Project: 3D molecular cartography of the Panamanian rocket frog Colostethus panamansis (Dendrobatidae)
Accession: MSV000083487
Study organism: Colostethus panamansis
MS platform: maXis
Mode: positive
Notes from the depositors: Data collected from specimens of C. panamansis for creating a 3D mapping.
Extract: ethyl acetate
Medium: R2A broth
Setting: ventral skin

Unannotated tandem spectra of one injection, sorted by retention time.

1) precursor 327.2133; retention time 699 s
119.0157 | 5
126.0989 | 6
149.1422 | 5
151.1095 | 5
180.1111 | 5
187.1046 | 5
206.1168 | 5
209.1422 | 6
293.2114 | 7
325.2141 | 100

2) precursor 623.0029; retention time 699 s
289.9443 | 11
331.9517 | 12
393.9689 | 14
413.9791 | 11
415.9732 | 10
455.9879 | 21
475.9981 | 22
477.9913 | 37
540.0082 | 100
558.0161 | 29

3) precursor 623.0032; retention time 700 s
331.9514 | 14
393.9700 | 20
413.9786 | 18
455.9933 | 10
457.9806 | 11
475.9941 | 10
477.9873 | 29
540.0051 | 100
541.0089 | 12
558.0168 | 32

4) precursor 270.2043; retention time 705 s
131.0607 | 12
140.1077 | 13
167.1198 | 22
168.1011 | 48
169.1052 | 20
179.1179 | 11
199.1105 | 9
207.1497 | 33
225.1600 | 100
226.1592 | 24

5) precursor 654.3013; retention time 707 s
337.0221 | 12
393.0861 | 24
525.1790 | 27
526.1825 | 4
581.2419 | 100
582.2484 | 27
583.2461 | 8
637.3042 | 69
638.3108 | 21
639.3120 | 5

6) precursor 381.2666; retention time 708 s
137.0914 | 13
178.0878 | 18
178.1279 | 13
194.1395 | 14
206.1145 | 16
225.1590 | 18
234.1128 | 42
279.1653 | 23
291.1712 | 52
336.2261 | 100

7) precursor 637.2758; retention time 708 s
147.1155 | 10
337.0220 | 53
338.0347 | 6
393.0845 | 42
394.0881 | 7
469.1189 | 9
525.1796 | 61
526.1812 | 20
581.2426 | 100
582.2449 | 38

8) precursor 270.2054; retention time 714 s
97.1025 | 7
126.0923 | 16
140.1052 | 18
167.1167 | 31
168.1035 | 57
169.0952 | 9
197.1293 | 6
207.1494 | 17
225.1598 | 100
226.1581 | 19

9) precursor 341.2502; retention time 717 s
109.1032 | 58
141.1317 | 100
145.0341 | 63
155.0810 | 58
181.0821 | 61
198.1409 | 77
294.1700 | 96
303.0680 | 71
339.1809 | 61
339.2303 | 61

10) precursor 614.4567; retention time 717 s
133.0842 | 100
163.0696 | 27
167.0538 | 40
177.1125 | 66
226.1794 | 31
239.0866 | 26
240.0911 | 33
356.0655 | 28
357.0671 | 48
415.2579 | 62

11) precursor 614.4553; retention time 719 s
133.0810 | 100
197.0735 | 52
241.0870 | 71
299.0585 | 99
300.0619 | 57
355.0648 | 65
356.0740 | 59
415.2527 | 64
420.0067 | 64
559.1382 | 57

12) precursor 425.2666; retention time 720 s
131.0843 | 39
149.0218 | 48
167.1062 | 41
169.0616 | 30
171.0170 | 41
298.1601 | 100
363.1778 | 30
382.2407 | 58
409.2841 | 74
423.1394 | 33

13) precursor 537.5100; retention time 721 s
225.0409 | 11
281.2939 | 15
282.2783 | 100
283.2804 | 21
285.0131 | 8
285.0478 | 6
299.0624 | 9
299.3047 | 23
355.0672 | 15
356.0724 | 6

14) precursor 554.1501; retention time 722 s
223.0632 | 95
225.0429 | 91
266.9995 | 20
281.0500 | 22
285.0094 | 54
299.0618 | 100
300.0611 | 27
355.0685 | 99
356.0706 | 37
357.0681 | 19

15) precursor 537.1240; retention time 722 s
225.0438 | 5
268.9725 | 4
281.2945 | 9
282.2784 | 100
283.2856 | 11
285.0135 | 6
299.0569 | 4
299.3035 | 12
300.3059 | 5
355.0689 | 6

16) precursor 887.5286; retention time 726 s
299.2560 | 88
300.2583 | 100
301.2639 | 14
376.3188 | 12
407.2055 | 11
523.4667 | 21
524.4758 | 59
525.4686 | 20
645.3427 | 89
646.3514 | 35

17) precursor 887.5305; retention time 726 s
123.0428 | 10
146.0518 | 8
299.2558 | 100
300.2592 | 88
301.2626 | 17
523.4684 | 18
524.4777 | 49
525.4774 | 29
645.3444 | 89
646.3610 | 36

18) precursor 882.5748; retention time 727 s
299.2571 | 100
300.2621 | 19
523.4749 | 36
524.4745 | 17

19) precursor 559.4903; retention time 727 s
121.1011 | 100
146.0246 | 85
197.1224 | 86
239.1251 | 98
253.0980 | 90
279.1135 | 82
297.1840 | 76
300.2680 | 87
339.1070 | 83
502.3728 | 85

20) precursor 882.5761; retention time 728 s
145.0478 | 4
299.2571 | 100
300.2619 | 24
523.4704 | 42
524.4799 | 13
525.4820 | 4

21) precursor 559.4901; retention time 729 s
173.0848 | 83
175.1332 | 100
226.0399 | 76
267.1399 | 78
268.9782 | 83
335.2557 | 81
424.1173 | 79
493.2395 | 80
543.3004 | 87
557.4711 | 89

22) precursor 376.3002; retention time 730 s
127.1120 | 7
135.1329 | 8
171.0718 | 8
179.1101 | 9
203.1059 | 9
219.1745 | 11
229.0184 | 9
292.2233 | 10
334.1424 | 9
374.3024 | 100

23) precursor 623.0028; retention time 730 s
351.9621 | 10
393.9743 | 23
413.9710 | 13
415.9706 | 11
455.9836 | 12
475.9901 | 20
477.9907 | 34
540.0059 | 100
541.0053 | 15
558.0159 | 35

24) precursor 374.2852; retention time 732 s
99.0369 | 95
109.1006 | 99
138.0610 | 86
153.0040 | 92
175.0402 | 75
175.0808 | 78
229.0047 | 92
231.2145 | 93
255.1254 | 99
256.1155 | 100

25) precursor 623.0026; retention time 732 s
269.9340 | 10
393.9703 | 20
413.9702 | 11
415.9718 | 14
455.9871 | 20
475.9924 | 21
477.9866 | 34
540.0059 | 100
541.0092 | 8
558.0125 | 36

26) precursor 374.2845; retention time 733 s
113.1093 | 68
124.0904 | 65
151.0374 | 52
158.0294 | 100
173.0766 | 53
217.1526 | 59
228.9984 | 69
234.1881 | 66
311.1917 | 74
372.2090 | 74

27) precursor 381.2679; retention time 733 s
112.0798 | 14
126.0908 | 13
178.0882 | 27
180.1006 | 24
182.1180 | 20
234.1147 | 37
236.1277 | 14
291.1671 | 100
336.2296 | 77
337.2327 | 19

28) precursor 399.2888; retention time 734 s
123.0314 | 76
123.0797 | 71
147.1154 | 86
179.1064 | 85
194.1893 | 75
209.0769 | 76
223.0908 | 90
293.1734 | 86
336.2326 | 71
337.2377 | 100

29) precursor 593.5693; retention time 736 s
97.1008 | 7
251.1225 | 5
309.3277 | 19
310.3086 | 100
311.3134 | 15
327.3342 | 27
328.3380 | 7
401.3476 | 5
590.4335 | 8
591.4257 | 7

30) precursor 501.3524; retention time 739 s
123.0391 | 37
135.1195 | 41
137.0575 | 39
182.1311 | 42
209.0803 | 37
227.0221 | 100
263.1530 | 38
373.2467 | 44
461.2684 | 47
462.2638 | 37

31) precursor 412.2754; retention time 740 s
179.1073 | 3
180.1291 | 3
209.0807 | 4
364.2394 | 4
376.3188 | 100
377.3194 | 23
378.3198 | 7
410.2732 | 3

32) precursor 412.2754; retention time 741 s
180.0985 | 3
376.3168 | 100
377.3183 | 21

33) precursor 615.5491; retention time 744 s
123.0779 | 19
193.0769 | 15
237.1167 | 15
239.1246 | 14
417.0251 | 16
441.3121 | 14
559.5180 | 45
612.4119 | 76
612.9118 | 100
613.4262 | 61

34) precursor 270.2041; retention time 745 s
126.0900 | 13
140.1055 | 20
167.1154 | 18
168.1017 | 26
169.0861 | 9
179.1162 | 11
207.1506 | 23
224.1301 | 14
225.1593 | 100
226.1635 | 26

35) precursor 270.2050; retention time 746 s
98.0608 | 7
126.0915 | 10
140.1074 | 15
167.1173 | 23
168.1027 | 30
169.0855 | 12
179.1156 | 7
207.1479 | 32
225.1579 | 100
226.1428 | 24

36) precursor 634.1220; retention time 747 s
223.0619 | 49
224.0618 | 58
226.0601 | 38
287.0100 | 38
300.0586 | 62
301.0600 | 41
356.0698 | 81
357.0645 | 100
358.0643 | 89
361.0257 | 43

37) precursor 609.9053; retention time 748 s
100.0795 | 73
122.0358 | 75
175.1301 | 85
203.1238 | 77
221.0795 | 79
233.1755 | 90
356.0796 | 100
359.0264 | 70
393.2920 | 92
447.2879 | 65

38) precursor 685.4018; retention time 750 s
193.1290 | 81
223.0879 | 81
307.1421 | 100
349.1614 | 81
359.0377 | 88
459.2542 | 96
496.2704 | 94
497.2796 | 85
552.3517 | 95
682.4529 | 78

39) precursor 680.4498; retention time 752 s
439.2032 | 14
495.2675 | 85
496.2600 | 12
551.3309 | 100
552.3304 | 25
607.3907 | 69
608.3895 | 27
663.4494 | 22
664.4540 | 14
677.4312 | 13

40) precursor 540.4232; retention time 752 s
121.0994 | 6
137.0531 | 6
221.1199 | 8
281.2918 | 34
282.2784 | 100
283.2825 | 19
284.1234 | 7
461.2710 | 8
462.2690 | 7
519.5348 | 7

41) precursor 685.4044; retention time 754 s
123.0417 | 75
249.1079 | 66
307.1457 | 54
413.2109 | 57
496.2677 | 86
497.2703 | 95
552.3344 | 64
553.3359 | 70
609.3959 | 100
665.4586 | 47

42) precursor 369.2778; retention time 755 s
124.0433 | 63
148.0947 | 62
165.0472 | 67
179.0898 | 66
181.0795 | 98
183.0716 | 68
253.1131 | 88
295.1495 | 100
309.1608 | 79
324.1872 | 76

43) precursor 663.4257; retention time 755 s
383.1390 | 7
439.2073 | 31
495.2691 | 100
496.2717 | 20
497.2704 | 11
551.3294 | 46
552.3335 | 14
607.3898 | 25
608.3880 | 9
647.4338 | 6

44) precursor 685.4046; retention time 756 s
123.0437 | 60
131.0053 | 58
194.0716 | 71
199.1454 | 52
243.0684 | 54
355.0758 | 55
496.2750 | 100
552.3286 | 88
609.3860 | 100
665.4702 | 61

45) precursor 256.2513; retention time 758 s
102.0914 | 66
107.0760 | 42
121.0507 | 34
136.0742 | 62
155.0699 | 78
155.0927 | 38
210.1076 | 39
212.1300 | 100
214.2139 | 34
231.1002 | 35

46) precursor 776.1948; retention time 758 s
223.0622 | 40
285.0080 | 32
299.0596 | 64
355.0676 | 100
356.0682 | 28
357.0648 | 18
359.0244 | 43
360.0228 | 19
371.0984 | 30
429.0897 | 21

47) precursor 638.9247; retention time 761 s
117.0900 | 100
137.0945 | 22
139.0761 | 24
151.0693 | 22
175.1320 | 65
221.1167 | 34
233.1736 | 33
255.1568 | 22
389.2547 | 24
621.4061 | 24

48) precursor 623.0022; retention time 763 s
267.1291 | 11
269.9409 | 15
333.9506 | 10
393.9651 | 23
413.9812 | 13
455.9825 | 18
475.9875 | 18
477.9870 | 51
540.0024 | 100
558.0210 | 33

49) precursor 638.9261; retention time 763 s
108.0868 | 43
117.0912 | 100
175.1321 | 95
233.1778 | 95
310.3062 | 41
331.2151 | 44
371.2397 | 75
395.0900 | 42
433.2648 | 47
447.2956 | 70

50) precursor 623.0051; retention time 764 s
269.9370 | 9
393.9673 | 25
415.9702 | 18
455.9851 | 21
476.0079 | 12
477.9911 | 55
540.0048 | 100
558.0112 | 39
620.3626 | 9
621.4149 | 14

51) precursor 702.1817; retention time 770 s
223.0639 | 65
225.0416 | 27
299.0614 | 59
300.0642 | 19
355.0699 | 100
356.0692 | 18
357.0692 | 19
359.0258 | 43
371.0986 | 27
429.0870 | 19

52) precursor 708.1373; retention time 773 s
355.0690 | 50
356.0702 | 86
357.0706 | 100
358.0677 | 66
361.0257 | 49
372.1010 | 56
373.0940 | 71
374.1007 | 70
431.0892 | 57
432.0878 | 44

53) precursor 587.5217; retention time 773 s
164.1507 | 73
222.1071 | 73
271.1062 | 82
309.1160 | 79
322.3100 | 73
324.1567 | 77
532.3767 | 70
566.3812 | 80
585.4393 | 100
585.4731 | 87

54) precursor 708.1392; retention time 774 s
225.0564 | 36
299.0608 | 75
300.0639 | 52
301.0562 | 47
302.0595 | 45
355.0693 | 49
356.0702 | 73
357.0679 | 100
358.0657 | 44
361.0271 | 72

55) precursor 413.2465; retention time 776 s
189.0158 | 32
207.0998 | 12
209.0796 | 7
301.1412 | 100
302.1478 | 19
317.1482 | 6
351.1910 | 8
381.2993 | 9
411.1911 | 5
411.3088 | 7

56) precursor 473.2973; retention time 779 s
249.0659 | 50
301.1388 | 11
305.1297 | 100
306.1332 | 21
347.1770 | 30
361.1908 | 99
362.1975 | 21
413.2554 | 13
417.2528 | 15
471.3372 | 10

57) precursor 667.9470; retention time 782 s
108.0775 | 50
117.0867 | 67
118.0945 | 76
123.1156 | 54
175.1292 | 100
366.3766 | 48
413.2609 | 47
487.3403 | 61
496.2664 | 55
561.3568 | 57

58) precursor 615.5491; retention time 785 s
157.1228 | 68
239.0900 | 57
250.9992 | 64
255.1102 | 52
329.1514 | 55
357.2072 | 75
429.3792 | 62
557.4832 | 68
613.5000 | 70
613.5414 | 100

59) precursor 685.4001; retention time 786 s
177.0931 | 75
182.1221 | 100
215.1373 | 74
253.1043 | 99
285.1317 | 84
299.0503 | 77
300.0656 | 80
336.2607 | 78
439.0211 | 74
683.5259 | 74

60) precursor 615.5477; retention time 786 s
161.0638 | 83
177.0922 | 81
215.1391 | 78
295.1393 | 74
359.2546 | 74
514.2709 | 81
559.5118 | 100
571.4244 | 73
613.2833 | 86
613.5549 | 92

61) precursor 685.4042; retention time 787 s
111.1132 | 38
193.0829 | 55
227.0403 | 41
230.1105 | 39
322.2475 | 43
359.0316 | 100
372.2466 | 43
495.2618 | 42
682.9988 | 52
683.6313 | 47

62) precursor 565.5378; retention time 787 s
173.0767 | 10
237.1069 | 10
251.1250 | 10
281.2975 | 15
282.2815 | 100
299.2980 | 17
309.3262 | 14
310.3098 | 81
311.3113 | 20
327.3353 | 27

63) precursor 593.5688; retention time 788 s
121.0582 | 6
300.2037 | 6
309.3224 | 9
310.3127 | 100
310.3794 | 6
311.3128 | 21
327.3366 | 24
328.3382 | 8
389.3469 | 5
591.4041 | 6

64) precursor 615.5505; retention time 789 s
179.1024 | 49
249.1876 | 57
260.0460 | 49
345.1396 | 59
369.1415 | 61
517.3146 | 48
558.1691 | 57
581.4504 | 65
613.4484 | 49
613.5335 | 100

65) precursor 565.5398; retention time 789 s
107.0863 | 7
281.2904 | 19
282.2800 | 100
283.2814 | 8
299.3074 | 31
309.3232 | 10
310.3073 | 68
311.3115 | 20
327.3387 | 10
562.3115 | 10

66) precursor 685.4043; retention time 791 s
189.9885 | 94
237.1153 | 96
337.2131 | 84
342.0081 | 81
344.0129 | 92
352.2035 | 95
354.1533 | 94
496.2811 | 85
501.3946 | 88
553.3242 | 100

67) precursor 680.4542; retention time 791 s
439.2046 | 23
495.2673 | 100
496.2659 | 50
551.3291 | 91
552.3286 | 31
553.3422 | 16
607.3928 | 81
608.3991 | 31
663.4552 | 42
664.4539 | 35

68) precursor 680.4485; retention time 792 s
439.2048 | 23
495.2659 | 86
496.2680 | 34
551.3247 | 100
552.3334 | 37
607.3899 | 56
608.3945 | 38
609.3915 | 6
663.4565 | 47
664.4576 | 19

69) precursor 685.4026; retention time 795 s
495.2594 | 60
496.2661 | 100
497.2737 | 86
551.3297 | 40
552.3299 | 83
553.3372 | 99
608.3962 | 67
609.3928 | 75
664.4604 | 46
665.4618 | 56

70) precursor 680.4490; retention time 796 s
439.2013 | 23
440.2114 | 6
495.2658 | 100
496.2697 | 29
551.3278 | 91
552.3334 | 37
607.3901 | 68
608.3939 | 29
663.4551 | 39
664.4572 | 21

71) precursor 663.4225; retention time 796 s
383.1430 | 6
439.2025 | 32
440.2066 | 7
495.2645 | 100
496.2658 | 31
497.2711 | 12
551.3268 | 62
552.3321 | 21
607.3884 | 29
608.3939 | 11

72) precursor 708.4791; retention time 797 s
439.2037 | 20
495.2652 | 81
496.2655 | 28
551.3276 | 100
552.3271 | 30
607.3911 | 73
608.3939 | 31
663.4538 | 67
664.4579 | 39
665.4608 | 12

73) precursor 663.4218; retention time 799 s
383.1401 | 7
439.2029 | 35
440.2062 | 9
495.2646 | 100
496.2686 | 30
497.2722 | 4
551.3272 | 45
552.3306 | 19
607.3901 | 26
608.3913 | 7

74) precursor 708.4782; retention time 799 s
439.2031 | 14
495.2644 | 70
496.2687 | 31
551.3273 | 81
552.3277 | 19
607.3890 | 100
608.3936 | 30
609.4009 | 8
663.4553 | 64
664.4536 | 29

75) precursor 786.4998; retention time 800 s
124.0863 | 100
124.1099 | 11
125.0647 | 9
125.0868 | 24
128.0710 | 9
551.3324 | 10
663.4570 | 11
669.5403 | 13
670.5399 | 10
784.1740 | 11

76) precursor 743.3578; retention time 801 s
109.1001 | 7
137.0582 | 8
253.1142 | 6
295.1464 | 5
525.8531 | 6
598.2800 | 6
685.4330 | 100
686.4360 | 39
687.4384 | 12
740.5221 | 6

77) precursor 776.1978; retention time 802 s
223.0604 | 35
225.0440 | 33
285.0072 | 33
299.0585 | 71
300.0657 | 32
355.0671 | 100
359.0244 | 52
360.0276 | 35
371.1010 | 61
372.0998 | 34

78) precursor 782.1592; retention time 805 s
285.0092 | 38
287.0078 | 31
299.0635 | 82
300.0606 | 56
355.0680 | 92
356.0706 | 100
357.0674 | 95
359.0254 | 46
360.0276 | 33
361.0231 | 38

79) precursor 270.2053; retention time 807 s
98.0604 | 8
126.0894 | 5
140.1052 | 17
167.1177 | 10
168.1019 | 29
179.1160 | 6
207.1465 | 15
225.1582 | 100
226.1440 | 8
226.1597 | 11

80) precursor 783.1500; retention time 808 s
285.0119 | 16
299.0618 | 17
300.0582 | 23
301.0656 | 23
306.0136 | 17
356.0669 | 17
357.0667 | 45
358.0662 | 23
361.0272 | 20
781.1892 | 100

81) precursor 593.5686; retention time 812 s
227.2033 | 8
237.1111 | 12
263.0468 | 6
309.3238 | 7
310.3096 | 100
311.3066 | 22
311.3407 | 6
327.3370 | 20
577.4703 | 6
590.5720 | 6

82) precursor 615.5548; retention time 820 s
109.0974 | 79
123.0432 | 49
176.0708 | 52
209.0868 | 57
283.1118 | 80
353.1968 | 53
385.2350 | 57
429.0231 | 60
559.4965 | 100
613.5213 | 75

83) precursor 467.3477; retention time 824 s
103.1186 | 46
149.0603 | 57
163.0699 | 52
180.1155 | 58
181.0773 | 51
193.0703 | 42
217.1706 | 51
223.0638 | 100
233.1096 | 50
239.1197 | 47

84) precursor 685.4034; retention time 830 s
123.0383 | 52
205.1211 | 43
223.1005 | 40
227.0124 | 45
235.1000 | 45
237.1066 | 42
345.0063 | 45
355.0637 | 100
359.0295 | 46
683.3152 | 45

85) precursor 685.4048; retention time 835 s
209.0756 | 77
239.0924 | 80
249.1030 | 78
298.1079 | 83
321.1645 | 76
325.1809 | 82
367.2343 | 83
429.0934 | 91
609.3890 | 100
682.2768 | 90

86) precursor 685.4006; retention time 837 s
137.0553 | 64
157.0371 | 65
211.0944 | 100
299.0790 | 64
359.0299 | 57
431.0811 | 75
451.2702 | 59
557.5107 | 67
616.7191 | 58
647.3792 | 64

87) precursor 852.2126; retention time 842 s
223.0605 | 31
225.0439 | 18
299.0609 | 55
355.0688 | 100
356.0695 | 32
357.0653 | 24
359.0285 | 33
371.1001 | 49
373.0885 | 24
429.0852 | 29

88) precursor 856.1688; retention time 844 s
223.0618 | 63
299.0597 | 100
355.0696 | 64
356.0694 | 93
357.0736 | 93
358.0714 | 64
359.0666 | 65
361.0292 | 52
373.0992 | 78
431.0893 | 64

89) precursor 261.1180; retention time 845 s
120.0779 | 69
122.0713 | 60
154.0750 | 55
162.0974 | 52
163.0642 | 100
175.1010 | 65
185.1056 | 64
186.0491 | 55
202.1257 | 72
259.1087 | 58

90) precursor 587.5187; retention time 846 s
101.0708 | 57
148.0428 | 55
148.9297 | 44
159.0728 | 51
206.8939 | 92
216.9234 | 100
218.9184 | 51
226.9520 | 97
251.0315 | 46
585.4760 | 49

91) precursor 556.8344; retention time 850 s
152.8865 | 5
158.9641 | 71
164.0825 | 4
216.9224 | 91
218.9189 | 21
224.0594 | 4
226.9521 | 100
227.9580 | 11
286.9146 | 6
355.0697 | 4

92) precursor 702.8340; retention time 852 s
158.9638 | 22
226.9510 | 100
227.9540 | 3
294.9370 | 4
362.9277 | 17
430.9172 | 7

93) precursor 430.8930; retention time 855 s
158.9637 | 100
182.1284 | 31
226.9508 | 39
298.1619 | 45
299.1695 | 48
300.1702 | 20
383.2366 | 47
384.2398 | 22
428.2930 | 21
429.3000 | 25

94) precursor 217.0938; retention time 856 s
118.0866 | 100
132.0819 | 43
142.0560 | 41
144.0721 | 48
154.0483 | 44
166.0956 | 41
172.0818 | 48
173.1005 | 53
177.0711 | 41
215.1344 | 51

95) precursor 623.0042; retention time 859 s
331.9572 | 10
351.9622 | 11
393.9684 | 19
413.9781 | 15
455.9861 | 28
475.9926 | 22
477.9900 | 43
540.0068 | 100
541.0118 | 13
558.0151 | 33

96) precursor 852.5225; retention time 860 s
188.0942 | 5
220.0355 | 11
237.2250 | 8
239.2368 | 9
268.0554 | 3
304.0728 | 5
549.4875 | 100
550.4897 | 27
551.4933 | 6
768.5280 | 5

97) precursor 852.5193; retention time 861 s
188.0924 | 11
220.0376 | 13
237.2191 | 4
239.2300 | 4
268.0593 | 8
313.2793 | 5
549.4849 | 100
550.4926 | 43
551.5042 | 9
768.5198 | 11

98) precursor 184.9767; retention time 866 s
98.9627 | 24
100.9578 | 26
116.9710 | 100
118.9657 | 25
126.9659 | 11
127.9792 | 8
132.9675 | 37
133.9761 | 10
148.9620 | 66
150.9553 | 25

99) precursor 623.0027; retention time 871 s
331.9537 | 15
393.9694 | 24
413.9761 | 10
415.9713 | 16
455.9849 | 18
475.9917 | 25
477.9882 | 39
540.0052 | 100
541.0084 | 17
558.0169 | 33

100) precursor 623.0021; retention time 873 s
331.9507 | 11
393.9706 | 28
413.9744 | 12
415.9737 | 11
455.9874 | 19
475.9934 | 20
477.9878 | 39
540.0057 | 100
541.0082 | 15
558.0154 | 30

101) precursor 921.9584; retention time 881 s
245.9925 | 54
301.1322 | 56
415.9705 | 43
549.8337 | 48
599.7829 | 45
622.0330 | 100
628.1663 | 46
691.0857 | 53
806.3928 | 48
875.4065 | 55

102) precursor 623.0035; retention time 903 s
331.9540 | 11
393.9681 | 20
413.9765 | 13
415.9720 | 14
455.9868 | 17
475.9920 | 21
477.9891 | 36
540.0058 | 100
541.0080 | 15
558.0160 | 30

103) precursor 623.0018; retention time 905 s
331.9528 | 13
393.9718 | 23
413.9781 | 14
415.9721 | 14
455.9862 | 21
475.9908 | 24
477.9874 | 43
540.0059 | 100
541.0059 | 12
558.0165 | 39

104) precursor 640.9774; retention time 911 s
204.8830 | 31
384.0181 | 30
391.3589 | 40
412.9521 | 30
416.7841 | 47
432.4024 | 32
540.0003 | 42
590.1272 | 33
602.0251 | 100
605.5900 | 33

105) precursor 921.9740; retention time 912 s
159.0325 | 44
163.0265 | 49
267.1154 | 38
392.9077 | 48
537.2356 | 45
622.0178 | 100
625.6348 | 40
727.3682 | 50
834.2643 | 59
849.5642 | 45

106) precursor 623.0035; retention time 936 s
331.9527 | 15
393.9694 | 24
413.9763 | 18
415.9734 | 15
455.9859 | 22
475.9929 | 23
477.9889 | 39
540.0047 | 100
541.0067 | 13
558.0170 | 36

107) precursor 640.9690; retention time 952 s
192.0099 | 41
211.0032 | 45
285.0194 | 44
285.8769 | 46
290.9267 | 41
360.0220 | 48
371.9645 | 41
415.8742 | 45
544.6927 | 44
602.0142 | 100

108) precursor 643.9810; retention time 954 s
289.0249 | 24
447.4409 | 27
465.7300 | 28
493.9880 | 29
502.3017 | 28
514.7705 | 22
542.0957 | 29
560.7885 | 25
561.7599 | 25
602.0217 | 100

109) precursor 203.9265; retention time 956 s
123.1083 | 28
144.0150 | 22
149.9055 | 25
166.9460 | 27
167.9170 | 74
168.9221 | 100
184.9515 | 45
186.0486 | 32
186.9380 | 26
201.9441 | 28

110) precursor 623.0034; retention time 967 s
331.9529 | 12
393.9681 | 22
413.9762 | 15
415.9724 | 12
455.9866 | 21
475.9934 | 24
477.9887 | 32
540.0063 | 100
541.0082 | 11
558.0157 | 35

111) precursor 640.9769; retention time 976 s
100.9738 | 24
419.9959 | 16
427.3471 | 16
429.0585 | 20
432.0322 | 14
578.7554 | 14
602.0316 | 100

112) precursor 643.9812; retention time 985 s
259.1011 | 30
274.9274 | 28
297.9884 | 29
298.1426 | 45
313.0141 | 31
342.2090 | 32
393.0255 | 34
529.8777 | 43
582.0164 | 31
602.0214 | 100

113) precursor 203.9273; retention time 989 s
102.0964 | 28
149.9078 | 49
150.0084 | 32
166.9456 | 29
167.9175 | 100
177.9122 | 39
180.9216 | 22
184.9562 | 52
185.9282 | 40
186.9335 | 58

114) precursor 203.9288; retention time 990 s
130.9061 | 25
148.9344 | 25
148.9569 | 26
166.9443 | 58
167.9231 | 49
168.9265 | 32
184.9636 | 26
185.9305 | 100
185.9594 | 33
186.9353 | 41

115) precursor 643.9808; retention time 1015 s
336.9510 | 34
360.2341 | 50
363.3970 | 49
365.9662 | 41
391.9821 | 39
466.8261 | 36
602.0191 | 100
603.0284 | 42
620.0201 | 36

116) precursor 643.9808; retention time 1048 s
458.7677 | 80
497.8961 | 96
591.6968 | 80
602.0300 | 100
603.0619 | 79
607.7682 | 83

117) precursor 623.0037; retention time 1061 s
331.9539 | 13
393.9707 | 22
413.9763 | 15
415.9710 | 12
455.9857 | 20
475.9911 | 18
477.9898 | 40
540.0060 | 100
541.0092 | 14
558.0155 | 30

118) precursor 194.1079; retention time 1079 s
107.0488 | 76
108.0508 | 6
135.0433 | 100
136.0470 | 14
137.0753 | 3
171.0140 | 10
185.0161 | 3
192.0885 | 3
